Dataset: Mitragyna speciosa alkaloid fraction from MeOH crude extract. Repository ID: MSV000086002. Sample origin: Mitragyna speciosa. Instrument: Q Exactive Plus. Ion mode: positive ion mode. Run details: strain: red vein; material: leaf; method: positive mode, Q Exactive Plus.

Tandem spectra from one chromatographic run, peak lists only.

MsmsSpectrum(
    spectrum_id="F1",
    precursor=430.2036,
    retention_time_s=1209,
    mz=[75.0444, 108.0810, 174.0912, 186.0914, 201.1018, 204.1019, 214.1099, 227.1177, 228.1249, 236.1279, 238.1435, 243.1126, 251.1174, 253.1344, 265.1342, 266.1405, 279.1491, 281.1647, 282.1680, 323.1753, 355.2011, 356.2054, 381.1820, 395.1960, 396.2044, 397.2116, 411.1910, 413.2057],
    rel=[0.042, 0.043, 0.044, 0.039, 0.050, 0.043, 0.073, 0.070, 0.056, 0.164, 0.059, 0.052, 0.044, 0.041, 0.058, 0.049, 0.039, 1.000, 0.251, 0.059, 0.224, 0.048, 0.068, 0.057, 0.308, 0.097, 0.057, 0.044]
)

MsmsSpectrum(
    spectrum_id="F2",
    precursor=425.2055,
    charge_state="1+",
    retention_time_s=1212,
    mz=[75.0435, 174.0913, 227.1180, 255.1133, 267.1129, 279.1485, 280.1538, 281.1646, 293.1261, 309.1594, 310.1625, 381.1818, 385.1159, 393.1819, 395.2005, 397.2124, 425.2081],
    rel=[0.045, 0.035, 0.034, 0.047, 0.079, 0.083, 0.033, 0.104, 0.037, 1.000, 0.241, 0.041, 0.060, 0.077, 0.042, 0.077, 0.947]
)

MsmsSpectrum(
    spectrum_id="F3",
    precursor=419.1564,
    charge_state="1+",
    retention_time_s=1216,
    mz=[75.0444, 110.0964, 174.0914, 175.0948, 176.0987, 190.0865, 191.0902, 192.0919, 214.1099, 215.1135, 216.1164, 270.1689, 271.1702, 283.1712, 369.1237, 369.2062, 385.2023, 386.2048, 399.2183, 400.2220, 417.2289, 419.1563],
    rel=[0.033, 0.040, 0.067, 0.052, 0.038, 0.052, 0.078, 0.035, 0.167, 0.191, 0.157, 0.069, 0.042, 0.035, 0.032, 0.033, 0.208, 0.039, 0.254, 0.118, 1.000, 0.441]
)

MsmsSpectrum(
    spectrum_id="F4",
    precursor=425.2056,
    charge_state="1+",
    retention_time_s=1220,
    mz=[227.1187, 255.1122, 267.1129, 279.1131, 279.1499, 280.1551, 281.1646, 293.1284, 309.1595, 310.1625, 381.1801, 393.1811, 397.2108, 425.2076],
    rel=[0.037, 0.040, 0.080, 0.036, 0.060, 0.031, 0.083, 0.038, 0.998, 0.223, 0.040, 0.107, 0.079, 1.000]
)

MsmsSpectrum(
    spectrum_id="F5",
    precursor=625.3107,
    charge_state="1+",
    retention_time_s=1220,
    mz=[227.1183, 238.1109, 239.1177, 240.1219, 251.1184, 253.1335, 281.1660, 331.1439, 335.1381, 349.1548, 350.1585, 365.1857, 366.1881, 367.1650, 368.1694, 381.1808, 382.1857, 395.1968, 396.2034, 397.2129, 409.2137, 455.2137, 481.2346, 509.2652, 533.6573, 609.2812, 610.2861, 625.3118],
    rel=[0.021, 0.024, 0.067, 0.009, 0.011, 0.025, 0.014, 0.038, 0.035, 0.122, 0.035, 0.046, 0.012, 0.057, 0.010, 0.118, 0.023, 0.020, 0.014, 0.009, 0.011, 0.010, 0.012, 0.009, 0.008, 0.018, 0.012, 1.000]
)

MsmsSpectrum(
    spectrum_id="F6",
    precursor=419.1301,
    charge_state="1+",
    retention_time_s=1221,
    mz=[187.0964, 190.0863, 191.0895, 192.0914, 193.0496, 214.1100, 215.1130, 216.1167, 237.0753, 238.0795, 255.1485, 257.1550, 270.1695, 271.1715, 343.1574, 385.2025, 386.2061, 389.1490, 399.2175, 400.2250, 417.2285, 419.1279],
    rel=[0.042, 0.084, 0.074, 0.030, 0.064, 0.120, 0.183, 0.126, 0.205, 0.036, 0.032, 0.042, 0.034, 0.051, 0.042, 0.268, 0.057, 0.040, 0.261, 0.169, 1.000, 0.793]
)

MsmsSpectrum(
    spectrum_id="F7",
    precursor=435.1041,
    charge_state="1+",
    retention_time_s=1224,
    mz=[61.9055, 120.8424, 162.0799, 168.1033, 230.2209, 250.8562, 347.1372, 392.8970, 409.4618, 415.1253, 416.1327, 433.1786, 433.2275, 435.1039],
    rel=[0.052, 0.050, 0.050, 0.088, 0.058, 0.057, 0.113, 0.061, 0.067, 0.154, 0.077, 0.077, 0.079, 1.000]
)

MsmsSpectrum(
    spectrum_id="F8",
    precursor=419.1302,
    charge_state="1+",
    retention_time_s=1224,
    mz=[99.0801, 110.8612, 149.0229, 155.0702, 186.0925, 187.0959, 193.0493, 209.0780, 214.1089, 215.1138, 237.0755, 238.0792, 253.8070, 385.2016, 389.1499, 399.2177, 417.2294, 419.1306],
    rel=[0.009, 0.008, 0.016, 0.030, 0.011, 0.034, 0.064, 0.018, 0.011, 0.013, 0.273, 0.054, 0.009, 0.021, 0.017, 0.026, 0.100, 1.000]
)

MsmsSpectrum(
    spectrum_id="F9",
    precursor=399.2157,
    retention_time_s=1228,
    mz=[227.1176, 228.1210, 281.1645, 282.1678, 381.1804, 382.1848, 397.2118, 399.2183],
    rel=[0.168, 0.050, 0.140, 0.068, 0.132, 0.091, 1.000, 0.130]
)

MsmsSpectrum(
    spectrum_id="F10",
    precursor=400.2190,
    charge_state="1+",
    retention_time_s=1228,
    mz=[227.1178, 228.1211, 281.1646, 282.1680, 382.1840, 383.1880, 398.2152, 400.2208],
    rel=[0.058, 0.091, 0.031, 0.099, 0.119, 0.067, 1.000, 0.068]
)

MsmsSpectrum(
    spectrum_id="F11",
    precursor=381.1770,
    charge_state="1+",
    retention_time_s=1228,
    mz=[80.9483, 144.0811, 198.0797, 237.1013, 349.1551, 363.1340, 364.1382, 365.1463, 379.1650, 381.1811],
    rel=[0.036, 0.072, 0.050, 0.038, 0.054, 0.131, 0.077, 0.044, 0.197, 1.000]
)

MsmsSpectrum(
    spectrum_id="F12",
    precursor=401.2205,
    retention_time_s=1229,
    mz=[227.1177, 228.1210, 229.1240, 282.1680, 283.1710, 383.1868, 384.1908, 399.2181, 401.2238],
    rel=[0.040, 0.062, 0.051, 0.047, 0.075, 0.120, 0.047, 1.000, 0.039]
)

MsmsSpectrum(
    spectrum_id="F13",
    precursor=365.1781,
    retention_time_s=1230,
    mz=[99.0997, 197.1079, 251.1546, 279.1489, 303.1099, 305.1285, 306.1322, 335.1390],
    rel=[0.250, 0.436, 0.849, 0.355, 0.316, 1.000, 0.359, 0.339]
)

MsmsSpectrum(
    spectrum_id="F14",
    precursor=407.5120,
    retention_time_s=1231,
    mz=[66.8862, 81.0939, 107.9668, 118.0258, 149.0232, 155.0704, 173.0804, 193.0496, 232.0414, 237.0768, 281.1020, 321.1591, 347.1026, 349.1532, 375.1362, 377.1493],
    rel=[0.096, 0.109, 0.202, 0.113, 0.292, 0.306, 0.116, 0.585, 0.117, 0.132, 0.167, 0.392, 0.154, 0.394, 0.177, 1.000]
)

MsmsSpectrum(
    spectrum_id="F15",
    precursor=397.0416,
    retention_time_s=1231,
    mz=[172.0759, 186.0913, 198.0924, 199.0854, 211.0863, 212.0939, 227.1177, 228.1212, 239.1181, 251.1170, 253.1338, 265.1335, 281.1647, 282.1679, 309.1230, 381.1806, 382.1851, 383.1906],
    rel=[0.038, 0.084, 0.047, 0.042, 0.063, 0.092, 1.000, 0.147, 0.076, 0.074, 0.083, 0.044, 0.857, 0.229, 0.056, 0.835, 0.408, 0.042]
)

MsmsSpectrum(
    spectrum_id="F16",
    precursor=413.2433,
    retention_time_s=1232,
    mz=[98.0966, 122.0964, 160.0753, 163.0389, 173.0807, 174.0914, 186.0913, 188.1066, 190.0864, 207.0650, 214.1091, 227.0814, 228.0877, 229.0932, 243.1128, 251.0807, 252.0854, 253.0966, 295.1442, 297.1602, 328.1541, 383.1992, 395.1959, 396.1659, 397.1707, 398.1772, 411.1913, 413.2450],
    rel=[0.336, 0.038, 0.050, 0.099, 0.054, 0.119, 0.075, 0.040, 0.059, 0.221, 0.043, 0.066, 0.092, 0.041, 0.123, 0.058, 0.040, 0.041, 0.049, 0.131, 0.146, 0.037, 0.055, 0.155, 0.312, 0.072, 1.000, 0.860]
)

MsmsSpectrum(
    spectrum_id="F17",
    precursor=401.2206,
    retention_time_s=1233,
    mz=[227.1177, 228.1210, 229.1238, 282.1677, 283.1710, 383.1865, 384.1911, 399.2180, 401.2232],
    rel=[0.039, 0.064, 0.050, 0.048, 0.075, 0.114, 0.051, 1.000, 0.040]
)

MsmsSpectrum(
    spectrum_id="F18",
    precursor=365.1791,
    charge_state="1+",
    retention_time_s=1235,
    mz=[127.8550, 148.0583, 162.8894, 190.8140, 197.1077, 251.1548, 281.1657, 288.0888, 289.0944, 290.1057, 303.1127, 304.1163, 305.1283, 306.1313, 307.1422, 331.1081, 332.1103, 333.1231, 335.1384, 337.1548, 349.1161, 363.1327],
    rel=[0.030, 0.036, 0.036, 0.036, 0.063, 0.094, 0.048, 0.083, 0.042, 0.084, 0.352, 0.316, 1.000, 0.266, 0.078, 0.050, 0.071, 0.192, 0.041, 0.056, 0.050, 0.198]
)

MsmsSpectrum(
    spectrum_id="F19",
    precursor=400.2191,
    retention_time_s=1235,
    mz=[227.1175, 228.1209, 282.1678, 382.1835, 383.1880, 398.2151, 400.2206],
    rel=[0.057, 0.083, 0.096, 0.112, 0.057, 1.000, 0.045]
)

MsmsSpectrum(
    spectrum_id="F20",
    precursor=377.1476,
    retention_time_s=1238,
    mz=[320.0780, 330.0982, 332.0794, 333.0843, 334.0934, 335.1030, 345.1222, 347.1020, 347.1401, 348.1068, 349.1171, 361.1177, 362.1258, 363.1325, 364.1404, 375.1315, 377.1493],
    rel=[0.005, 0.005, 0.009, 0.021, 0.008, 0.011, 0.013, 0.067, 0.009, 0.028, 0.038, 0.045, 0.166, 0.176, 0.031, 0.007, 1.000]
)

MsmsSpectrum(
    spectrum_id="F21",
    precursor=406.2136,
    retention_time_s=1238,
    mz=[110.0964, 302.1052, 303.1127, 304.1202, 317.1279, 318.1317, 319.1433, 332.1151, 333.1196, 347.1392, 348.1933, 360.1096, 361.1135, 375.1337, 376.1374, 406.2178],
    rel=[0.034, 0.127, 0.066, 0.099, 0.253, 0.042, 0.079, 0.316, 0.060, 0.138, 0.030, 0.137, 0.037, 1.000, 0.217, 0.447]
)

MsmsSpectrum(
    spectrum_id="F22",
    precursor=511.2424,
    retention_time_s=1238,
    mz=[168.9054, 227.1175, 264.7674, 266.1386, 282.1124, 291.1143, 292.1207, 295.1091, 309.1215, 323.1386, 324.1425, 341.1484, 347.1394, 377.1856, 378.1880, 395.1987, 397.2108, 398.2216, 404.1720, 405.1447, 409.2109, 420.2028, 433.2113, 477.2000, 493.2318, 494.2353, 495.2388, 511.2433],
    rel=[0.017, 0.019, 0.015, 0.016, 0.034, 0.017, 0.040, 0.022, 0.021, 0.151, 0.033, 0.029, 0.026, 0.248, 0.067, 0.017, 0.032, 0.018, 0.021, 0.059, 0.027, 0.035, 0.017, 0.021, 0.507, 0.159, 0.025, 1.000]
)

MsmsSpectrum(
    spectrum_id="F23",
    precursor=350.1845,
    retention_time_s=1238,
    mz=[273.1389, 290.1633, 318.1597, 319.1641, 335.1392, 350.1891],
    rel=[0.147, 0.034, 1.000, 0.233, 0.084, 0.500]
)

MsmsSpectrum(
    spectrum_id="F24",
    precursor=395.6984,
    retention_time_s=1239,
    mz=[186.0907, 198.0916, 199.0861, 211.0861, 212.0940, 227.1176, 239.1181, 251.1177, 253.1329, 265.1331, 281.1646, 309.1236, 365.1869, 381.1805, 382.1875],
    rel=[0.083, 0.040, 0.054, 0.052, 0.076, 1.000, 0.056, 0.054, 0.090, 0.051, 0.921, 0.046, 0.050, 0.995, 0.149]
)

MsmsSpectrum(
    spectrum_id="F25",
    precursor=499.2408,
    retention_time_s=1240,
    mz=[68.0546, 80.9479, 107.9668, 161.9940, 174.0897, 238.1110, 239.1179, 240.1239, 251.1170, 253.1306, 269.1287, 281.1631, 300.1238, 327.1318, 329.1487, 330.1535, 349.1542, 365.1470, 381.1811, 381.7584, 383.1967, 384.1961, 395.1963, 439.2215, 483.2125, 484.2143, 497.2283, 499.2440],
    rel=[0.009, 0.012, 0.009, 0.010, 0.013, 0.017, 0.041, 0.013, 0.010, 0.013, 0.017, 0.017, 0.035, 0.014, 0.102, 0.016, 0.015, 0.012, 0.025, 0.011, 0.029, 0.012, 0.018, 0.061, 0.075, 0.029, 0.016, 1.000]
)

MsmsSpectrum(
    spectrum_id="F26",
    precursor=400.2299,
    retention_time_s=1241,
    mz=[174.0913, 227.1177, 228.1210, 281.1644, 282.1679, 382.1838, 383.1880, 398.2151],
    rel=[0.059, 0.063, 0.093, 0.038, 0.120, 0.125, 0.073, 1.000]
)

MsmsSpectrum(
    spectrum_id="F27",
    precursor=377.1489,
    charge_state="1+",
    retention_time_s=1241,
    mz=[320.0776, 330.0997, 332.0781, 333.0849, 334.0922, 335.1029, 345.1214, 347.1017, 347.1400, 348.1075, 349.1166, 361.1181, 362.1252, 363.1316, 364.1396, 375.1332, 377.1491],
    rel=[0.007, 0.006, 0.011, 0.020, 0.007, 0.013, 0.016, 0.065, 0.011, 0.032, 0.027, 0.043, 0.189, 0.126, 0.013, 0.010, 1.000]
)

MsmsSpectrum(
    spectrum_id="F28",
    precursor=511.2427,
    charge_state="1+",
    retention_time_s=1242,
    mz=[264.1254, 282.1125, 291.1143, 292.1212, 308.1159, 323.1391, 324.1427, 341.1492, 377.1855, 378.1889, 397.2096, 405.1429, 420.2055, 477.2029, 493.2325, 494.2361, 495.2349, 511.2434],
    rel=[0.026, 0.031, 0.029, 0.017, 0.021, 0.145, 0.031, 0.032, 0.297, 0.101, 0.017, 0.033, 0.045, 0.036, 0.542, 0.188, 0.034, 1.000]
)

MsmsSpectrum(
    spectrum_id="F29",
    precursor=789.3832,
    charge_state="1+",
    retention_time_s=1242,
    mz=[279.1484, 377.1486, 380.1731, 393.1815, 394.1842, 395.1964, 396.1992, 397.2053, 406.1432, 421.1662, 422.1716, 475.2113, 560.2413, 587.2632, 591.2606, 592.2650, 619.2867, 787.3663, 789.3845],
    rel=[0.040, 0.042, 0.040, 0.207, 0.067, 1.000, 0.256, 0.037, 0.045, 0.141, 0.044, 0.034, 0.034, 0.031, 0.281, 0.107, 0.038, 0.043, 0.291]
)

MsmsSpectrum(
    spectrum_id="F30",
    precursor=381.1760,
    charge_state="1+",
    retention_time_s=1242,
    mz=[174.0911, 197.1071, 198.1100, 237.1024, 251.1541, 252.1572, 305.1284, 321.1233, 321.1595, 333.1227, 334.1295, 337.1539, 347.1377, 349.1167, 349.1542, 350.1199, 350.1580, 351.1293, 351.1695, 353.1853, 354.1889, 363.1336, 364.1378, 365.1454, 366.1553, 367.1631, 379.1646, 381.1770],
    rel=[0.042, 0.294, 0.034, 0.114, 0.315, 0.078, 0.044, 0.076, 0.071, 0.057, 0.053, 0.042, 0.055, 0.084, 0.327, 0.066, 0.080, 0.046, 0.035, 0.334, 0.070, 0.380, 0.279, 0.108, 0.059, 0.058, 1.000, 0.686]
)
